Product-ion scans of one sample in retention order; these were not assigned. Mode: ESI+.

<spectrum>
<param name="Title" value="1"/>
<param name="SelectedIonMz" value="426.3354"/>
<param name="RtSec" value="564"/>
<mass>188.0741 382.2261 398.2288 398.3053 399.3051 399.3605 400.3177 426.3353</mass>
<I>6 2 7 75 25 2 4 100</I>
</spectrum>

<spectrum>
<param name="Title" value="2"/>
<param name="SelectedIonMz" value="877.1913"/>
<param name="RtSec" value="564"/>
<mass>146.9837 149.0444 158.9653 167.0565 184.0725 211.0188 225.0350 239.0924 285.0185 285.0393 299.0560 355.0747 357.0725 359.0273 359.0555 360.0387 360.0738 361.0330 415.0429 429.0824 433.0761 434.0743 467.1061 468.0961 469.1107 474.9926 478.9705 541.1163 542.1209 543.1242 544.1252 577.4773 577.5191 615.1521 808.4894 809.4959</mass>
<I>7 8 7 24 8 8 8 22 6 8 20 8 6 27 39 16 7 7 10 11 39 7 35 14 10 7 9 100 44 33 8 8 10 12 16 10</I>
</spectrum>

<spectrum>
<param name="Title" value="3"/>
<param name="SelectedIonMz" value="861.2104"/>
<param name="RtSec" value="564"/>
<mass>857.0152 857.2108 858.2095 859.2095 861.2018</mass>
<I>3 79 100 71 14</I>
</spectrum>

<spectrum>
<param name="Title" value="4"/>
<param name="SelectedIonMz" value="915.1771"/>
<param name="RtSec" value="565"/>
<mass>167.0563 223.0636 224.0627 225.0434 239.0968 285.0102 299.0579 300.0605 344.9761 355.0695 356.0688 357.0664 358.0633 359.0283 360.0276 361.0269 372.1052 373.1015 415.0341 416.0350 417.0248 419.0026 419.9945 420.9926 429.0878 430.0866 431.0905 475.0003 476.0023 476.9964 489.0524 490.0576 563.0833 565.0626 855.2060 915.1760</mass>
<I>2 2 1 1 1 1 2 1 1 2 2 1 1 2 1 1 1 1 2 1 1 1 1 1 1 1 1 1 1 1 1 1 1 1 1 100</I>
</spectrum>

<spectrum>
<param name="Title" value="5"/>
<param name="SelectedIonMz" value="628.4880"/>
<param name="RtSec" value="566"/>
<mass>121.1062 223.0633 237.0817 264.2779 300.0559 345.2808 355.0659 560.3394 560.3920 560.4992 561.4448 561.5075 562.5079 625.5392 625.6307 626.4681</mass>
<I>2 3 4 2 2 3 6 3 6 100 12 39 9 3 2 3</I>
</spectrum>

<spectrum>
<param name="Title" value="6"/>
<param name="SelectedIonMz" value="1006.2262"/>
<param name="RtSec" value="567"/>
<mass>223.0618 224.0650 225.0459 285.0058 287.0132 299.0236 299.0593 300.0585 301.0559 302.0590 355.0670 356.0675 357.0656 359.0304 360.0162 361.0141 371.0972 373.0915 429.0738 430.0642 431.0757 743.4673 802.5311 803.5267 940.6626 1003.2135 1004.1929 1006.2239</mass>
<I>2 1 1 1 1 1 2 1 1 1 2 1 1 2 1 1 1 2 1 1 1 1 3 1 1 1 1 100</I>
</spectrum>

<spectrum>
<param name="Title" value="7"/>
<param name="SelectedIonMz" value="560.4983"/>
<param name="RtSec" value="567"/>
<mass>558.5018 560.5023</mass>
<I>3 100</I>
</spectrum>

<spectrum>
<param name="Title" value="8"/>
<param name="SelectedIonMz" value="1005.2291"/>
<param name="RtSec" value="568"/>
<mass>167.0543 223.0596 224.0703 225.0459 226.9422 281.0492 285.0058 298.0712 299.0618 300.0591 302.0641 355.0689 356.0716 357.0666 358.0676 359.0271 360.0260 361.0238 371.1077 372.0965 373.0692 373.0923 374.0787 429.0870 430.0252 430.0904 431.0727 619.4404 784.4902 802.5224 803.5511 809.4882 940.6608 1002.3080 1003.2163 1005.2264</mass>
<I>1 3 1 2 1 1 1 1 4 2 1 6 4 3 2 2 1 1 2 2 1 1 1 3 1 2 2 1 1 2 1 1 2 1 1 100</I>
</spectrum>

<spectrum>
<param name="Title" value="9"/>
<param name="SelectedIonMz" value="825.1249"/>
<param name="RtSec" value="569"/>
<mass>95.0886 146.9827 167.0519 168.0607 184.0716 185.0766 198.0862 223.0656 224.0558 225.0455 227.0457 281.0411 299.0570 300.0573 301.0436 303.0229 337.2803 355.0407 355.0639 356.0680 357.0459 357.0721 416.0277 418.9978 420.9852 490.0572 491.0569 565.0584 639.5031 641.5055 645.4827 646.4914 769.4076 769.4828 770.4837 825.1181</mass>
<I>2 13 5 3 40 3 5 11 4 7 3 3 12 6 5 2 3 3 5 4 3 3 4 4 3 5 3 3 2 4 13 6 2 7 3 100</I>
</spectrum>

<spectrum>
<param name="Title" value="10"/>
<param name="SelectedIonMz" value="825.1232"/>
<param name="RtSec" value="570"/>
<mass>123.1146 146.9823 168.0518 184.0717 198.0922 216.9286 224.0327 225.0402 226.1094 285.0044 299.0567 300.0540 301.0607 337.2741 355.0693 356.0499 357.0245 357.0591 358.0602 359.0341 373.1111 420.9870 491.0511 492.0542 565.0409 621.4884 623.4979 624.5032 639.4813 643.4493 645.4772 646.4984 690.6424 769.4467 821.7243 825.1223</mass>
<I>4 18 4 70 8 3 3 7 3 6 17 5 4 3 7 5 3 7 3 3 3 3 4 3 3 3 7 3 3 3 23 8 3 7 3 100</I>
</spectrum>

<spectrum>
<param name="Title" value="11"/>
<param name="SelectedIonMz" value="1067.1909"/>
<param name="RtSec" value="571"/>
<mass>146.9828 158.9696 223.0424 225.0566 226.9390 294.9326 299.0595 356.0326 358.0685 522.9608 802.5120 803.5460 808.4906 812.5320 915.5100 960.1139 1006.2119 1007.2194 1063.1661 1064.1460 1064.8254 1064.8931 1064.9568 1065.1920 1067.1925</mass>
<I>3 2 2 2 3 3 3 2 4 2 2 3 2 2 2 2 2 2 2 2 3 3 3 73 100</I>
</spectrum>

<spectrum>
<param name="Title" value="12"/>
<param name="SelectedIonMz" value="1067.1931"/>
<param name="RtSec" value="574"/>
<mass>158.9619 167.0569 169.0624 215.0453 216.9292 217.9280 226.9483 239.1046 285.0456 299.0622 300.0590 348.0302 352.8938 361.0253 419.0095 427.0563 432.0899 437.0451 469.0174 507.0542 666.4299 672.4870 743.4759 744.3887 802.5430 803.5661 810.4934 849.0897 1064.8596 1064.9147 1064.9601 1065.0155 1065.1964 1067.1919</mass>
<I>4 3 3 2 11 3 7 5 2 3 2 3 4 4 3 2 3 2 2 4 2 2 4 2 5 4 2 3 2 5 6 7 91 100</I>
</spectrum>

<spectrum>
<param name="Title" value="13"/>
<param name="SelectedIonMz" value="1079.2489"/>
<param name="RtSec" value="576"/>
<mass>167.0541 223.0509 224.0730 225.0484 226.9514 294.9367 297.0790 299.0618 299.0936 300.0610 301.0639 355.0666 356.0629 357.0702 358.0363 358.0766 359.0299 360.0271 361.0255 362.9044 371.1027 372.0963 373.0905 374.0867 415.0344 429.0454 429.0862 430.0882 431.0742 432.0852 445.1174 446.1277 672.6285 784.4854 802.5454 1079.2474</mass>
<I>3 5 4 5 11 4 6 5 2 5 4 17 13 8 2 5 5 5 2 2 11 7 8 2 2 3 7 3 4 3 4 4 2 3 2 100</I>
</spectrum>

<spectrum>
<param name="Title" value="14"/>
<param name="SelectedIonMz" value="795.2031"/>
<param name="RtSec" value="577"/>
<mass>100.1150 167.0551 184.0754 198.0856 223.0640 224.0582 225.0447 226.0383 237.0782 238.0770 239.0791 240.0817 285.0078 287.0147 299.0628 300.0570 301.0541 302.0583 355.0681 356.0687 357.0599 358.0678 359.0234 360.0283 361.0213 362.0334 371.0982 372.1013 373.0931 374.0862 417.0266 430.0816 431.0897 599.4958 672.6333 795.2044</mass>
<I>2 4 5 5 5 2 3 2 12 6 6 2 3 3 11 5 4 2 12 8 8 3 7 7 6 2 2 2 4 3 2 3 3 3 5 100</I>
</spectrum>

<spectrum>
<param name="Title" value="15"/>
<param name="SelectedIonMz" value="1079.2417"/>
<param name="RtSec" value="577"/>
<mass>158.9635 167.0559 223.0595 224.0623 226.0425 226.9499 239.0952 285.0073 297.0722 299.0590 300.0534 301.0577 355.0664 356.0703 357.0583 358.0577 359.0272 360.0276 361.0270 371.0998 372.0957 373.0952 374.0902 375.0825 429.0820 430.0540 430.0846 431.0478 431.0822 445.1260 446.1217 784.4815 810.5030 1077.1619 1077.2267 1079.2404</mass>
<I>2 2 5 2 2 9 2 4 3 11 3 4 16 13 5 3 5 4 4 10 6 6 3 3 8 2 3 2 3 3 3 2 2 2 2 100</I>
</spectrum>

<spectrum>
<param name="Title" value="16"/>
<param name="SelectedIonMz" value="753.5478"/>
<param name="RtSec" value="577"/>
<mass>146.9420 146.9797 163.0681 171.0606 184.0728 185.0663 252.2723 264.2638 265.2552 265.2737 282.2774 312.3278 313.2745 472.3918 475.2999 497.0998 497.2110 497.3037 498.3094 547.4448 547.4796 569.4193 569.4600 570.4288 570.4725 576.5004 577.3765 685.5326 686.5396 688.6027 693.4371 694.4103 694.4550 751.1562 751.6724 753.5475</mass>
<I>5 16 2 3 71 4 3 16 3 3 5 3 6 3 3 2 4 38 12 2 3 7 11 3 4 2 2 3 3 2 4 2 3 2 3 100</I>
</spectrum>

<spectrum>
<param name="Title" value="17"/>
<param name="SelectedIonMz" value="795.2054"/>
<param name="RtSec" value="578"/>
<mass>100.1110 167.0585 184.0697 198.0891 223.0679 225.0413 237.0772 238.0731 239.0755 285.0056 287.0089 299.0591 300.0657 301.0497 302.0629 355.0585 356.0615 357.0715 358.0701 358.9894 359.0287 360.0296 361.0239 371.0897 372.1019 373.0829 374.0835 430.0828 431.0909 542.4829 599.5206 617.5117 666.4758 672.6296 673.6203 795.2025</mass>
<I>4 4 5 7 3 3 14 6 6 2 3 13 6 5 2 8 8 10 2 3 7 6 7 3 3 3 3 4 4 3 2 3 2 11 3 100</I>
</spectrum>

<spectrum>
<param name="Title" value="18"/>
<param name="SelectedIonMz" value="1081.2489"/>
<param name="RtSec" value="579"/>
<mass>167.0535 223.0607 226.9449 299.0727 355.0625 356.0688 357.0648 359.0175 362.9234 371.1002 373.0945 374.0948 375.0789 431.0922 446.1210 778.6190 1078.9132 1079.0608 1079.2480 1081.2456</mass>
<I>2 4 12 4 5 2 2 3 4 3 3 2 3 2 3 2 3 6 97 100</I>
</spectrum>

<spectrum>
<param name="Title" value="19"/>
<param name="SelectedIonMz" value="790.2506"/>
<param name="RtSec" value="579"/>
<mass>120.9654 164.0079 167.0559 184.0733 223.0646 225.0471 237.0778 238.0817 239.0782 239.0987 281.0525 285.0052 297.0796 299.0598 300.0581 339.2872 355.0706 356.0696 357.0626 359.0303 360.0287 361.0270 371.0977 372.0955 373.0771 429.0900 625.5197 647.5012 648.4993 649.5105 672.6286 673.6230 745.4743 746.4906 788.4892 788.5338</mass>
<I>23 52 24 42 26 10 100 16 15 10 11 16 10 71 25 9 75 28 17 47 14 15 19 9 22 19 11 47 19 9 11 12 15 11 9 10</I>
</spectrum>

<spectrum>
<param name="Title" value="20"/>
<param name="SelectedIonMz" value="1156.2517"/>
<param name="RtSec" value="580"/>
<mass>159.1231 167.0493 224.0704 225.0483 226.9629 239.0976 299.0664 355.0572 356.0695 357.0560 359.0344 359.0601 371.0929 372.0899 373.0922 415.0378 417.0396 429.0897 430.0780 432.0855 433.0496 475.0018 476.9980 489.0573 490.0563 491.0519 492.0337 493.0305 506.0926 563.0698 579.1105 828.5776 834.5446 1154.7472 1156.2480</mass>
<I>1 1 1 1 1 6 2 2 2 2 2 1 3 2 2 1 3 3 1 1 1 1 2 2 1 2 1 2 1 1 2 1 1 1 100</I>
</spectrum>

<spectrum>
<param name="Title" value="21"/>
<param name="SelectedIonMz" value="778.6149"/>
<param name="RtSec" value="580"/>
<mass>124.9996 146.9808 184.0724 185.0762 778.6153</mass>
<I>2 3 100 5 24</I>
</spectrum>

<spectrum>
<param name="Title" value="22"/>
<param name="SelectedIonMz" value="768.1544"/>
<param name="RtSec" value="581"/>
<mass>100.1138 120.9695 131.0847 133.0991 164.0101 184.0683 203.1771 223.0594 224.0613 226.0296 226.9460 227.0249 331.2809 339.2870 340.2922 358.0697 623.4913 624.5018 625.4123 625.5086 626.5226 627.5195 698.6490 699.6231 764.4803 764.8941 764.9939 765.1539 765.5477 765.9808 766.1585 768.1583</mass>
<I>6 3 3 3 3 4 2 2 2 2 2 3 2 15 4 2 5 4 2 19 4 4 3 2 3 2 7 90 2 5 100 50</I>
</spectrum>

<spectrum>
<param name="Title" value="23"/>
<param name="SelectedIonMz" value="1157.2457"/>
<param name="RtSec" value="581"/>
<mass>355.0453 372.0998 784.4757 785.4850 1154.9614 1155.1106 1155.2461 1157.2427</mass>
<I>3 2 3 2 4 14 100 90</I>
</spectrum>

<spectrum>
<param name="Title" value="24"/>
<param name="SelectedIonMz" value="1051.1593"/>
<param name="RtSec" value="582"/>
<mass>167.0570 224.0632 239.0932 355.0690 356.0693 357.0497 672.5945 684.9785 784.4909 785.4802 1048.1406 1048.7963 1048.8978 1049.1614 1051.1630</mass>
<I>2 2 3 3 2 4 2 2 5 3 2 2 3 100 94</I>
</spectrum>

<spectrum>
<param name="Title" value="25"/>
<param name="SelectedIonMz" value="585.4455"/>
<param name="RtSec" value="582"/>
<mass>134.9938 209.2082 221.1507 283.1544 414.3750 529.3005 530.3952 558.0259 582.5471 582.5975 583.2333 583.4233 583.5747 585.4445</mass>
<I>4 4 4 4 4 6 4 6 5 16 4 4 13 100</I>
</spectrum>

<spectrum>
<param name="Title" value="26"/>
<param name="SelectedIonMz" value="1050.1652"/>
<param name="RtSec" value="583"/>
<mass>164.9155 167.0529 184.0744 221.0862 223.0616 225.0147 225.0443 226.9508 239.0918 285.0089 297.0902 299.0696 300.0564 355.0621 356.0628 357.0602 358.0704 359.0677 361.0154 371.0994 372.1010 417.0147 429.0815 431.0695 535.9641 623.0466 624.0225 672.6615 685.0015 699.0555 772.9949 780.5440 784.4961 785.4925 1047.8335 1050.1664</mass>
<I>2 4 2 3 3 3 2 3 3 2 2 8 2 6 6 3 4 3 3 5 3 2 2 3 2 3 2 2 2 3 3 3 5 3 3 100</I>
</spectrum>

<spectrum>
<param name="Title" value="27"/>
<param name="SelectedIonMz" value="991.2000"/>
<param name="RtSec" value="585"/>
<mass>216.9053 216.9271 223.0670 299.0565 355.0674 356.0591 357.0745 784.4879 785.4431 785.5017 786.4957 988.9483 989.0237 989.1946 991.1946</mass>
<I>2 2 3 2 3 2 2 13 3 6 3 3 5 100 80</I>
</spectrum>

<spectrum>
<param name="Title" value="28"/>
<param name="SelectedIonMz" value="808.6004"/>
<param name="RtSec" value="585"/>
<mass>120.9658 135.0043 146.9837 167.0520 167.9744 184.0211 184.0723 185.0724 185.9932 264.2686 297.0763 327.2254 349.2160 437.2943 439.2959 463.2188 528.1880 528.2491 672.4543 672.6289 673.5396 673.6309 674.6321 805.6385 806.5817 806.6472 808.5887</mass>
<I>2 2 6 2 5 3 100 5 4 3 2 4 2 2 2 6 3 2 4 72 5 42 10 4 4 3 6</I>
</spectrum>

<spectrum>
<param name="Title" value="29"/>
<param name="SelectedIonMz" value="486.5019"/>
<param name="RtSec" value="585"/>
<mass>158.9583 176.0479 178.1273 201.1411 229.2333 312.2019 484.5113 486.5021</mass>
<I>3 2 2 2 2 2 2 100</I>
</spectrum>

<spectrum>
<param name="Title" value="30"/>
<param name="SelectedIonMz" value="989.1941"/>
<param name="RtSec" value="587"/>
<mass>167.0515 168.0486 223.0573 239.0974 299.0639 300.0648 301.0543 355.0665 356.0521 356.0737 357.0656 359.0271 360.0183 361.0269 371.1000 415.0239 418.9956 430.0884 433.0811 476.0005 490.0548 491.0562 551.0298 564.0782 565.0685 784.4972 785.4831 929.2256 930.0726 930.2336 931.0618 931.2315 932.2252 933.2161 934.2351 989.1908</mass>
<I>5 2 5 2 6 5 3 9 3 5 4 3 2 2 3 3 3 4 2 3 2 3 3 2 3 6 3 40 5 32 2 30 22 8 3 100</I>
</spectrum>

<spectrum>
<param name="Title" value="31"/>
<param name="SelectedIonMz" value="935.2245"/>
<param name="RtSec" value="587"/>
<mass>930.2291 931.2249 932.2230 933.2232 935.2215</mass>
<I>3 73 100 68 13</I>
</spectrum>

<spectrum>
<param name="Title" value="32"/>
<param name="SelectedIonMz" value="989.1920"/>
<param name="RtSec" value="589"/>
<mass>167.0556 223.0635 239.0976 285.0019 299.0607 301.0583 355.0685 356.0725 357.0728 359.0277 360.0243 361.0332 371.0974 373.0876 415.0340 416.0363 417.0347 418.9938 420.9879 475.0013 477.0027 489.0465 490.0549 563.0761 564.0765 639.0888 784.4896 785.4960 929.2253 930.2245 931.2243 932.2345 933.1498 933.2133 934.2408 989.1935</mass>
<I>2 2 1 1 2 1 3 2 1 2 1 1 1 1 1 1 1 1 1 1 1 1 1 1 1 1 2 1 8 6 5 3 1 1 1 100</I>
</spectrum>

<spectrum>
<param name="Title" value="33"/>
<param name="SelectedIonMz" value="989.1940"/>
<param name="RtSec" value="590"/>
<mass>167.0560 223.0600 225.0428 239.0970 299.0609 300.0558 301.0622 355.0687 356.0709 357.0723 359.0261 371.0992 373.0984 415.0339 416.0380 417.0286 418.9942 420.9988 429.0856 474.9956 476.0049 476.9971 489.0621 490.0456 491.0540 564.0698 565.0788 784.4863 785.4915 929.1080 929.2216 930.2363 931.1930 931.2424 932.2277 989.1937</mass>
<I>1 1 1 1 2 1 1 3 2 1 1 1 1 1 1 1 1 1 1 1 1 1 1 1 1 1 1 3 1 1 3 2 1 2 2 100</I>
</spectrum>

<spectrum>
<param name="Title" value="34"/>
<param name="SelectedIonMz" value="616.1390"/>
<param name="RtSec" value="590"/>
<mass>149.0510 167.0553 168.0568 169.0547 221.0849 223.0831 239.0938 240.0959 241.0923 242.0919 285.0053 286.0056 287.0061 287.9999 289.0031 299.0555 300.0575 301.0578 302.0609 303.0538 305.0199 306.0154 346.9756 355.0658 356.0616 357.0657 358.0664 359.0642 360.0617 375.0779 417.0347 418.0374 420.9909 421.9931 422.9875 616.1393</mass>
<I>2 11 7 7 2 3 12 14 14 4 7 7 12 7 3 6 6 15 8 4 5 2 3 8 10 24 18 8 3 3 3 4 5 6 3 100</I>
</spectrum>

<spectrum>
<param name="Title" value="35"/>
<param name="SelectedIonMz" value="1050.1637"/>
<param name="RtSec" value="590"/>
<mass>140.0680 164.1046 167.0461 216.9205 225.0085 226.9485 239.0913 270.9764 284.9908 300.0240 300.0660 301.0513 355.0577 355.0919 356.0511 373.0943 374.0724 467.1151 535.9716 566.0760 684.9849 776.5295 784.4059 784.4941 785.4509 786.5076 929.2221 930.2399 931.2044 933.6551 989.2000 990.0988 990.1895 991.1299 991.2221 1050.1643</mass>
<I>5 2 2 3 2 6 2 3 2 2 2 3 3 2 2 4 2 2 2 3 2 2 2 9 3 2 3 3 3 2 3 2 7 2 4 100</I>
</spectrum>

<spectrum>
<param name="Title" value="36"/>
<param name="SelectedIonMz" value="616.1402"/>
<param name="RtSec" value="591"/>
<mass>149.0467 167.0545 168.0536 169.0495 239.0955 240.0977 241.0789 241.0952 242.0883 285.0078 286.0046 287.0069 288.0052 289.0096 299.0591 300.0623 301.0154 301.0594 302.0605 303.0534 305.0150 346.9714 347.9677 355.0737 356.0635 357.0586 358.0667 359.0643 419.9814 420.9888 421.9871 422.9939 613.4819 614.4769 614.5609 616.1378</mass>
<I>4 24 7 8 21 15 10 9 10 11 11 22 9 5 12 17 5 19 9 7 6 6 4 10 17 30 23 10 5 8 9 7 9 4 4 100</I>
</spectrum>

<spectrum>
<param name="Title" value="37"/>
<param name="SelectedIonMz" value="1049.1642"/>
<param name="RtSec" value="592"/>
<mass>158.9639 167.0551 216.8957 216.9253 218.9155 223.0663 226.9509 227.9645 239.0931 240.0921 299.0567 355.0680 356.0598 357.0334 359.0243 362.9226 371.0961 373.0938 383.1621 415.0345 416.0435 431.0815 476.9767 524.3259 563.0546 784.4822 785.4340 785.4816 841.6550 843.6656 929.2252 931.2166 932.2291 989.2093 991.1812 1049.1549</mass>
<I>4 13 4 6 3 5 5 3 8 6 4 5 3 5 4 4 3 5 3 4 3 4 3 3 3 21 4 6 4 3 4 5 3 4 3 100</I>
</spectrum>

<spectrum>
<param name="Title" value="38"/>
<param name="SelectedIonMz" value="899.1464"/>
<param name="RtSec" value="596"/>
<mass>184.0779 216.9169 223.0658 225.0444 266.9745 285.0096 286.0079 299.0602 300.0606 301.0562 302.0752 303.0025 355.0684 356.0078 356.0679 357.0265 357.0648 358.0394 358.0678 359.0363 360.0142 371.0804 373.0891 375.0672 415.0332 645.4881 685.4247 769.4583 769.5004 770.4949 784.4871 828.5029 828.5679 829.5782 840.6498 899.1449</mass>
<I>6 5 11 9 5 7 9 25 10 10 6 8 38 9 30 9 20 7 6 6 6 9 13 5 5 11 11 5 9 7 6 5 14 5 10 100</I>
</spectrum>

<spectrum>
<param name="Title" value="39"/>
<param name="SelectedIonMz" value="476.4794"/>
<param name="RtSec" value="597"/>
<mass>135.0018 141.0481 200.1426 240.1824 270.9732 361.1839 473.4921 476.4790</mass>
<I>8 2 4 2 2 2 3 100</I>
</spectrum>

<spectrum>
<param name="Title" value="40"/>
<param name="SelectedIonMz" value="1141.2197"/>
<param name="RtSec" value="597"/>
<mass>200.1408 216.9256 226.9166 226.9474 239.0855 244.9639 284.9135 297.0813 356.0506 358.0620 360.0388 420.8906 420.9794 442.3089 476.4808 581.8198 634.8275 743.4646 802.5239 802.5809 803.5215 872.5558 1139.0308 1139.2166 1141.2087</mass>
<I>5 9 8 10 9 6 7 7 6 7 6 6 7 7 5 5 5 7 12 10 5 5 5 100 96</I>
</spectrum>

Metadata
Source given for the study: animalia
MS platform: maXis
Preparation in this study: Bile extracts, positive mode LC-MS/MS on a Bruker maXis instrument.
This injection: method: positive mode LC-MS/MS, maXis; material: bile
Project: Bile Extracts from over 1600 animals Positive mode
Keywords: Bile Acids, Animals, Bile Salts
